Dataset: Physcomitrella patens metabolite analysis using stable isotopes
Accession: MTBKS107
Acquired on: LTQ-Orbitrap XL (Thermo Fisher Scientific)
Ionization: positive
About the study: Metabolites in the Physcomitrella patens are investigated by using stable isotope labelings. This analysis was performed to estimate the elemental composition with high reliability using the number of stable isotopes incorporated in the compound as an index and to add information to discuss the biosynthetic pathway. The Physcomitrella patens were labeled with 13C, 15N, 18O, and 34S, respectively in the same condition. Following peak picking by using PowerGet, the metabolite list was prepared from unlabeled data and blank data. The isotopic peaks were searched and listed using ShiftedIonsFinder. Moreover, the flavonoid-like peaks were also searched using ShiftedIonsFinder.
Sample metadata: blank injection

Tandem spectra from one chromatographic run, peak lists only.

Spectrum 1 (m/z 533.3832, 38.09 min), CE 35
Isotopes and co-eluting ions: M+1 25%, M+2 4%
487.967;100
408.237;33
487.259;33

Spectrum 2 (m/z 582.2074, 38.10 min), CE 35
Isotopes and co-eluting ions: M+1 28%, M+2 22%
370.955;100
355.103;14
518.986;11
370.322;6
223.100;3
281.105;3
207.065;3
444.798;2

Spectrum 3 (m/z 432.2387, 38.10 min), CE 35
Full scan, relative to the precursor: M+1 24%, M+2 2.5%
387.298;100
386.685;41
369.220;12
266.886;5
281.080;5
391.060;4
344.190;4
414.156;3
351.066;3
368.283;3
415.193;2

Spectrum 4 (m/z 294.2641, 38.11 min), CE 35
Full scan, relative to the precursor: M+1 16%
249.201;100
172.981;2

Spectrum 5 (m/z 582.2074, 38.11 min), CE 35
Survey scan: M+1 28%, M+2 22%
372.088;100
371.146;63
356.078;19
519.705;18
355.055;10
223.230;5
224.217;3
503.929;3
207.156;3
208.093;2
298.087;2
282.137;2
565.276;2

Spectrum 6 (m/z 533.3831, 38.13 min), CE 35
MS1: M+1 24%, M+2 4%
487.819;100
408.206;29
486.659;4

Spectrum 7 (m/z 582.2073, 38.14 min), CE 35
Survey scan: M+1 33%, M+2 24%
370.971;100
355.177;13
518.820;10
223.160;4
536.096;2
444.887;2

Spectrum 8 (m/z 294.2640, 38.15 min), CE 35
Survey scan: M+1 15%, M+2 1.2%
249.070;100
276.140;2

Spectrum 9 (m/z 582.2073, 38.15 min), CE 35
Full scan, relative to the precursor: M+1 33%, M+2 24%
371.911;100
370.962;46
519.669;16
356.084;11
354.991;8
223.207;4
445.920;3
536.689;3
224.063;3
298.081;2

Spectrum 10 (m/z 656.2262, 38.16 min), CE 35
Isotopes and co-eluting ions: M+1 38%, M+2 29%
370.923;100
355.072;74
444.885;52
592.700;37
223.038;32
267.127;21
207.034;15
429.110;13
638.122;7
609.593;6
281.116;5
445.487;5
297.037;5
637.152;4

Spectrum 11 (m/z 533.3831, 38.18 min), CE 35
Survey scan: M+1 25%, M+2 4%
487.929;100
408.283;31
487.239;20
486.301;3

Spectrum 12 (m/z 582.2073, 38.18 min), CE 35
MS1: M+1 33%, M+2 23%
371.002;100
355.153;19
518.753;12
223.065;7
207.133;3
281.115;2
296.927;2

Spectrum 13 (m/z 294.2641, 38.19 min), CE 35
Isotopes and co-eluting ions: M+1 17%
249.231;100
231.066;2

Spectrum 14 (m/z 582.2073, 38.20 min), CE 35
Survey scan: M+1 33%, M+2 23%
372.064;100
371.165;56
356.174;20
519.737;19
223.211;6
355.038;6
370.339;4
537.093;4
282.099;3
224.112;3
565.491;2
445.993;2

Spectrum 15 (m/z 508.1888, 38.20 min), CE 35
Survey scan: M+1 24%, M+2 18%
445.004;100
462.315;70
370.988;66
297.014;30
462.945;26
223.159;23
149.058;13
166.823;9
280.973;8
461.368;8
239.122;4
207.177;3
427.093;3
369.100;3

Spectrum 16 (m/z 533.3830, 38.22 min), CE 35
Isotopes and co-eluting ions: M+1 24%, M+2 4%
487.913;100
408.258;31
487.099;20

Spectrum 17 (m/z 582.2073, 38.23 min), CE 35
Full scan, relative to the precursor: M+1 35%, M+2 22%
370.946;100
355.161;15
518.800;12
223.062;3
444.971;3
281.122;3

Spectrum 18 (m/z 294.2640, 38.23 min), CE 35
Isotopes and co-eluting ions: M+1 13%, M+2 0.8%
249.168;100

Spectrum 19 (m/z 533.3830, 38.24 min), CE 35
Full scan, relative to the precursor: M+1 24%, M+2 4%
489.148;100
409.301;42
487.813;33
488.492;19
471.002;13
408.401;9
452.978;8
516.344;5
435.157;5
493.188;4
446.032;4
476.410;3
437.404;2
238.915;2

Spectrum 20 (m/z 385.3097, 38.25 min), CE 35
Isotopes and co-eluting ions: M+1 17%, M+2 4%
367.129;100
343.835;46
338.238;37
338.855;32
340.378;21
376.067;12
322.198;12
305.078;12
280.106;9
369.215;9
347.169;8
268.314;8
313.013;8
357.273;8

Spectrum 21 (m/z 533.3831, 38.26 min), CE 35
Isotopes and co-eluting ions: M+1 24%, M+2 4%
487.892;100
408.247;29
487.200;11
486.582;5

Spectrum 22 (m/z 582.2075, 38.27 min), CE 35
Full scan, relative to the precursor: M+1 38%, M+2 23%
371.021;100
355.229;16
519.003;12
223.167;5
281.172;3

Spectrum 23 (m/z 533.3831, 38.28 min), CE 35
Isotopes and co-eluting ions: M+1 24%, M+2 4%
489.060;100
409.387;59
488.244;31
516.459;7
486.724;6
453.001;4
413.201;4
475.562;3
492.835;3
493.713;3
337.131;2
456.707;2
393.253;2
247.129;2

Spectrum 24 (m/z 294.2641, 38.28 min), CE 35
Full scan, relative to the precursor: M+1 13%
249.178;100

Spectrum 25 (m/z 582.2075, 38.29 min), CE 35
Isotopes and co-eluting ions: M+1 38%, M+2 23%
372.016;100
371.002;50
356.103;17
519.854;17
355.156;6
537.475;3
519.068;3
223.144;3
207.083;3
445.134;2

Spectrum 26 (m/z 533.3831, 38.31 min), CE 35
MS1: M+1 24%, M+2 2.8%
487.945;100
408.227;30
487.105;17

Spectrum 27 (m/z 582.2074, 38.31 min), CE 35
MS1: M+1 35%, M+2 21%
370.994;100
355.076;14
518.776;11
223.109;3
281.199;3
297.171;3

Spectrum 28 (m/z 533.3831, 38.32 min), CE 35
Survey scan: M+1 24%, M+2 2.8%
488.927;100
409.334;48
488.306;23
487.545;16
471.040;12
516.442;10
408.427;7
371.417;6
453.247;3
436.928;2
489.579;2
519.134;2
406.275;2

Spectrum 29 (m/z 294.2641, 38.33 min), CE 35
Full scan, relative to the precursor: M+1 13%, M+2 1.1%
249.081;100
173.132;2

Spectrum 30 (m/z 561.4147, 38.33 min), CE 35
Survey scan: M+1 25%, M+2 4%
515.931;100
436.314;95
408.394;33
514.756;12
488.275;7
487.503;5
498.281;5
543.514;5
339.014;4
541.939;3
525.210;2
517.176;2
472.246;2
520.400;2

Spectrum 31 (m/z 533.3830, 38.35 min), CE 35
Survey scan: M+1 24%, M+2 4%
487.927;100
408.229;33
487.103;19

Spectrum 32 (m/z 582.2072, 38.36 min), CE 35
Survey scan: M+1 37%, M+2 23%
371.000;100
518.866;13
355.145;12
223.127;3
502.956;2
281.091;2

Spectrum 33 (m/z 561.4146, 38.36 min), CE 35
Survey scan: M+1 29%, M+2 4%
436.154;100
516.079;64
408.178;28
515.371;27
542.944;10
487.969;7
456.187;4
497.993;3
357.212;3
330.830;2

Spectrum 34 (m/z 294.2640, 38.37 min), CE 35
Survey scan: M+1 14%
249.113;100

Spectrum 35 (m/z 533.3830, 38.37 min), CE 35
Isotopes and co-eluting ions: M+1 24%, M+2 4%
488.906;100
409.240;44
488.183;17
408.330;14
470.977;5
487.391;4
179.001;2
525.600;2
411.185;2

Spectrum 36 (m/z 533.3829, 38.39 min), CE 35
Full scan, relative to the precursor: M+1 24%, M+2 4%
487.943;100
408.252;30
487.285;13

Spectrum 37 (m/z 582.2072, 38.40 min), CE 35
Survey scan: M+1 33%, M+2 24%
371.110;100
355.160;20
518.787;13
223.143;7
444.909;3
207.180;2
281.226;2

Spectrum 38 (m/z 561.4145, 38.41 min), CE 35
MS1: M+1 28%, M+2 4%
436.293;100
516.267;43
408.236;21
435.661;20
480.238;10
497.283;8
498.335;7
487.881;6
543.390;4
403.484;4
525.382;3
520.503;3
461.858;3
542.735;2

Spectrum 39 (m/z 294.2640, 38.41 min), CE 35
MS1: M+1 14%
249.083;100

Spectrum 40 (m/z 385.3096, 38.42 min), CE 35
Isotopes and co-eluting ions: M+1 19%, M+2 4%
339.733;100
338.969;36
367.200;31
343.879;22
322.205;12
337.989;9
364.215;5
368.113;5
355.314;5
351.337;3
290.963;3
237.972;3
227.138;2
223.246;2

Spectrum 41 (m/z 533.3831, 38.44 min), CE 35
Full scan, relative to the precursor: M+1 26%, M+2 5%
487.881;100
408.351;30
487.061;16

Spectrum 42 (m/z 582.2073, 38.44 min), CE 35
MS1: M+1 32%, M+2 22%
370.924;100
355.181;13
518.831;12
223.116;5
207.035;3
536.038;2
281.117;2

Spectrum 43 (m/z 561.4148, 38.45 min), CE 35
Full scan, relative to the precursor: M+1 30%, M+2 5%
515.873;100
436.124;80
408.190;21
514.774;9
498.203;5
485.838;3
541.447;3
488.211;3
543.347;2
517.547;2

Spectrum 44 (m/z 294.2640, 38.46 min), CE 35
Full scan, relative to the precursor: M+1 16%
249.056;100

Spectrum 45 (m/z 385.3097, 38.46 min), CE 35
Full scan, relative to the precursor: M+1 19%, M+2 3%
367.234;100
343.771;64
338.366;57
322.135;32
237.102;22
357.312;19
286.272;16
337.342;12
150.996;8
353.126;7
361.664;6
224.957;5
327.005;5
329.180;4

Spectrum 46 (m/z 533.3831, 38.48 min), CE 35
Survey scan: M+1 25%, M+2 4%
487.944;100
408.201;30
487.287;25
486.458;5

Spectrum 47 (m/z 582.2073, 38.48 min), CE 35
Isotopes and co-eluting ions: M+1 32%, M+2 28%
370.955;100
355.109;17
518.879;12
223.110;4
281.073;3
207.148;2

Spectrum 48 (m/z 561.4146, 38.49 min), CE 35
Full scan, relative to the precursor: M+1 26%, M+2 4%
515.928;100
436.224;95
408.364;18
515.191;13
487.458;10
543.386;5
519.855;5
327.113;4
522.943;3
289.931;3
520.843;2
462.178;2
488.184;2
455.753;2

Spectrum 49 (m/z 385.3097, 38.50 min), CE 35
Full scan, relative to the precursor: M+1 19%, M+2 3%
339.765;100
338.803;33
343.884;23
367.052;19
367.826;9
294.068;4
349.074;4
344.758;3
257.022;3
357.198;3
231.081;3
146.884;2
256.227;2
312.181;2

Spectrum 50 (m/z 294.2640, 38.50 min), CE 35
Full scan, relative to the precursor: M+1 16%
249.074;100

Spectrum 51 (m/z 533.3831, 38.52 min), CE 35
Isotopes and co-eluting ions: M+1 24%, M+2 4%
487.949;100
408.356;32
487.281;24
486.414;4

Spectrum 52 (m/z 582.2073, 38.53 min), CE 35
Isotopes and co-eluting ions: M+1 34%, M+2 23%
370.936;100
354.991;16
518.774;14
223.128;4
281.100;2

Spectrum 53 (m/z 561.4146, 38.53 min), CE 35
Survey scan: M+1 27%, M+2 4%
515.809;100
436.262;92
408.240;16
514.914;16
488.241;5
498.139;4
542.738;3
516.558;3
519.266;3
378.242;2

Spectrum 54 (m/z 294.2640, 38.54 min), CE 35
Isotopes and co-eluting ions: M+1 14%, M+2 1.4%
249.084;100
276.177;2
173.152;2

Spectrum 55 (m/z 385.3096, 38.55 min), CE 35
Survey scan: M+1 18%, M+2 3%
339.708;100
367.097;54
338.931;54
343.938;16
353.371;7
367.968;5
362.009;5
326.279;4
357.181;3
337.323;2
291.256;2
282.314;2
223.243;2
157.152;2

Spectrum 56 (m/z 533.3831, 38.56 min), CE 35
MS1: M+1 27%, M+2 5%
487.924;100
408.286;31
487.252;20
486.330;3

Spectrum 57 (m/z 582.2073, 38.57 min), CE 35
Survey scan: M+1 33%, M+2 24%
370.994;100
355.162;16
518.876;9
223.106;4
445.109;3
297.144;2
207.140;2

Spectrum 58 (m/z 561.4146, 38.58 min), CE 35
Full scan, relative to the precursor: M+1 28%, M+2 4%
516.006;100
436.377;69
515.357;33
408.213;17
487.994;16
435.662;13
498.213;7
542.932;6
551.559;4
416.658;4
533.254;3
544.358;3
540.444;2
291.209;2

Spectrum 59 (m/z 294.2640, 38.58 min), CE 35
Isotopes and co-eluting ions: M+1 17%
249.187;100
172.885;2

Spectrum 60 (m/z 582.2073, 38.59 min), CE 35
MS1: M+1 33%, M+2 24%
371.965;100
371.009;45
519.704;14
356.201;11
355.124;7
536.737;4
445.825;3
207.130;3
208.150;2
224.104;2
223.003;2

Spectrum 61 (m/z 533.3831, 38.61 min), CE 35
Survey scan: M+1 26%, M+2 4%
487.941;100
408.217;34
487.223;24
489.037;2

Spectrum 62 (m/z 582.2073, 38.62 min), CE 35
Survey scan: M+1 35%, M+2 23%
370.965;100
355.067;18
518.940;11
223.156;4
445.037;2
207.096;2

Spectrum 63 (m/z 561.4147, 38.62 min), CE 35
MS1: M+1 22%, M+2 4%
516.154;100
436.248;67
515.369;45
408.282;14
513.997;6
488.255;5
498.197;4
526.350;4
543.230;4
278.190;3
497.047;3
480.018;3
361.193;2
338.141;2

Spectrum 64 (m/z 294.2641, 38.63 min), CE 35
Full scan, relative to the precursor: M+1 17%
249.184;100
173.072;2

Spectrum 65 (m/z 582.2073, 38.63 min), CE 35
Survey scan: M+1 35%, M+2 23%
371.952;100
370.935;44
356.134;16
519.720;16
355.139;6
537.348;4
223.045;4
224.068;3
565.224;2

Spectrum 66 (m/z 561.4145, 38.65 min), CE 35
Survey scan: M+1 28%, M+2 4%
515.908;100
436.282;40
515.153;17
514.166;2

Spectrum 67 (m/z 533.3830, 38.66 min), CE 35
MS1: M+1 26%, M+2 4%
487.920;100
408.237;48
487.161;13
431.912;3
497.715;2
515.119;2

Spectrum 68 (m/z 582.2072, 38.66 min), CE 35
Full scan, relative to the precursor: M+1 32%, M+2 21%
371.075;100
355.118;15
518.933;9
370.455;8
223.089;5
445.083;3
518.290;2

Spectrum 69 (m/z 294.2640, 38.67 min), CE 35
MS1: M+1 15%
249.223;100
173.115;4

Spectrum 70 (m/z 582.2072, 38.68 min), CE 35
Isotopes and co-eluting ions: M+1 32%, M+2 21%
372.077;100
371.137;73
519.690;24
356.198;14
355.313;8
223.904;4
504.016;3
536.692;3
207.169;3
541.791;2
430.017;2

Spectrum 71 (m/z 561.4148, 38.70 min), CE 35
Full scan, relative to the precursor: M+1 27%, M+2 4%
515.920;100
436.238;35
514.826;9

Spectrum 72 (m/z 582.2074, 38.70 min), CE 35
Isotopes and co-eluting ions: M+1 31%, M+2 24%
370.917;100
355.137;14
518.882;13
223.163;5
444.872;2
281.101;2

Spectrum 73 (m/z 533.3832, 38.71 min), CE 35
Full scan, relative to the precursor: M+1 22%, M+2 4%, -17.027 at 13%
487.901;100
408.237;49
486.756;9
432.277;5
515.132;4

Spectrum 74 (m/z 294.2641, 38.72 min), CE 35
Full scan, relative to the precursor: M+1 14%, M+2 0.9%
249.088;100
253.986;2

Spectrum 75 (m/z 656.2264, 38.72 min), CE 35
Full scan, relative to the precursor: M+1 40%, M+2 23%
371.057;100
355.071;55
445.076;33
223.188;18
592.533;14
207.098;13
281.141;11
267.213;7
429.034;6
638.089;3
609.938;2
190.980;2
297.086;2

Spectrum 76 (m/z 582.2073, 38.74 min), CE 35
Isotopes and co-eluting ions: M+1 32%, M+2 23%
370.959;100
371.947;15
355.110;12
518.982;11
223.154;4
207.174;3
356.180;2
518.374;2
281.092;2
536.513;2

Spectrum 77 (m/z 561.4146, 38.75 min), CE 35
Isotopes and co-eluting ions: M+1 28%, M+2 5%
436.291;100
516.158;97
515.410;79
435.691;14
543.111;12
408.407;4
498.273;3
343.158;3
496.681;3
479.524;2
413.206;2
307.862;2

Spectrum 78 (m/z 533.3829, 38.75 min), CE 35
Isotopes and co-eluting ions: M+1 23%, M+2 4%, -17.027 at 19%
487.927;100
408.234;52
487.148;10
470.254;6
432.162;5
431.360;5
515.243;4
486.544;4
452.240;2
428.339;2
509.355;2

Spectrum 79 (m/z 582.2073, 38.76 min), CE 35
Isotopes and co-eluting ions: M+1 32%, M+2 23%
371.979;100
371.154;83
356.180;19
519.884;13
355.177;9
564.944;3
224.117;3
298.080;3
281.204;3
222.832;3
369.784;2
296.865;2

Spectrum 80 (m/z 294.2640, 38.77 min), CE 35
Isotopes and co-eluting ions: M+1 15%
249.066;100

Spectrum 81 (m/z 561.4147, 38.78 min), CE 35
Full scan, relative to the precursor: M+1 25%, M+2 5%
515.866;100
436.268;33
514.809;9

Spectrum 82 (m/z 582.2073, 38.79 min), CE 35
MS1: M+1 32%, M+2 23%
371.000;100
355.147;16
518.849;11
223.095;3
207.169;2
536.429;2

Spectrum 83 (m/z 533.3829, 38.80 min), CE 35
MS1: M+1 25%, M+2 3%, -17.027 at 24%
487.957;100
408.334;41
487.129;11
432.131;8
469.806;3
515.423;3
438.516;2

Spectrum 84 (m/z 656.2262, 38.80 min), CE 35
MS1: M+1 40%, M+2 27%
371.038;100
355.066;49
223.045;26
445.206;22
592.837;13
207.134;12
267.173;10
429.049;9
297.125;5
281.158;5
611.066;4
576.444;3
609.991;3
609.338;2

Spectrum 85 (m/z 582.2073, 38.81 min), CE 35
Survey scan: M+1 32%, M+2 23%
371.989;100
370.971;47
519.916;16
356.155;14
354.999;9
224.200;3
446.069;2

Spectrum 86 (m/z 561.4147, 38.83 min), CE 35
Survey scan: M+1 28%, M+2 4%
515.895;100
436.237;36
515.081;10
514.421;4

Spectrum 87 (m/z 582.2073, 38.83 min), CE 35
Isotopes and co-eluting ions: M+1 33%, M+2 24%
370.978;100
355.153;16
518.732;10
223.133;3

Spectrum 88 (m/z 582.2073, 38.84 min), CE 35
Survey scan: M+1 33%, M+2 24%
372.082;100
370.964;39
519.886;15
356.119;14
355.035;6
519.105;5
224.115;2
223.185;2
370.357;2
281.091;2
536.883;2

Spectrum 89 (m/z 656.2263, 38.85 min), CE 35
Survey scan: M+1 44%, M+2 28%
371.034;100
355.030;65
444.907;49
223.206;24
429.125;20
592.665;15
267.127;10
207.100;10
297.044;9
281.169;6
191.118;4
573.232;3
611.475;3
285.098;2

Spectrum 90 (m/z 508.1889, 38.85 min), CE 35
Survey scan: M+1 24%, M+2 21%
445.058;100
371.011;70
296.998;50
461.860;32
223.162;27
166.805;15
444.420;15
149.141;13
281.293;10
489.895;4
429.107;3
207.039;3
427.105;3
466.558;3

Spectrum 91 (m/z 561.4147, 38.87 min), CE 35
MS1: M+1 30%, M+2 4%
515.954;100
436.314;35
515.184;23
